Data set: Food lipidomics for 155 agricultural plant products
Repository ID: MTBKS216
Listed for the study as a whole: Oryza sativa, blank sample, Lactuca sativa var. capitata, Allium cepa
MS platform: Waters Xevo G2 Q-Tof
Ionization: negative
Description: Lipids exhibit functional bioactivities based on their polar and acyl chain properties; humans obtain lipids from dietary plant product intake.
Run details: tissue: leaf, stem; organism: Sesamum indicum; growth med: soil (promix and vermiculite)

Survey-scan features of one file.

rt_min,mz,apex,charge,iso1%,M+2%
2.37,629.169,2.8e2,-,-,-
2.37,537.359,2.3e2,-,-,-
2.37,1203.754,1.4e2,-,-,-
2.37,1046.547,1.2e2,-,-,-
2.39,746.246,4.4e2,-,-,-
2.39,1013.560,2.4e2,-,-,-
2.39,660.157,1.4e2,-,-,-
2.40,746.461,3.3e2,-,-,-
2.40,607.402,1.8e2,-,-,-
2.42,665.147,6.1e2,-,-,-
2.42,623.182,2.7e2,-,-,-
2.42,719.461,1.9e2,-,-,-
2.42,278.216,3.4e2,-,-,-
2.42,322.722,2.9e2,-,-,-
2.42,967.570,2.6e2,-,-,-
2.42,199.803,3.8e2,-,-,-
2.42,101.936,3.4e2,-,-,-
2.42,650.406,3.0e2,-,-,-
2.42,853.474,2.5e2,-,-,-
2.42,142.886,1.5e2,-,-,-
2.43,159.975,3.0e2,-,-,-
2.43,144.880,2.1e2,-,-,-
2.43,747.453,1.8e2,-,-,-
2.43,132.053,1.5e2,-,-,-
2.43,635.382,3.1e2,-,-,-
2.43,851.511,1.7e2,-,-,-
2.44,724.478,5.3e2,-,-,-
2.44,647.418,3.4e2,-,-,-
2.44,299.204,2.4e2,-,-,-
2.44,765.437,1.9e2,-,-,-
2.44,767.462,1.2e2,-,-,-
2.45,219.845,5.9e2,-,-,-
2.45,853.494,4.0e2,-,-,-
2.45,718.470,3.8e2,-,-,-
2.45,225.800,3.1e2,-,-,-
2.45,122.041,2.4e2,-,-,-
2.45,871.517,1.9e2,-,-,-
2.45,720.466,1.4e2,-,-,-
2.45,118.926,2.2e2,-,-,-
2.45,195.807,3.4e2,-,-,-
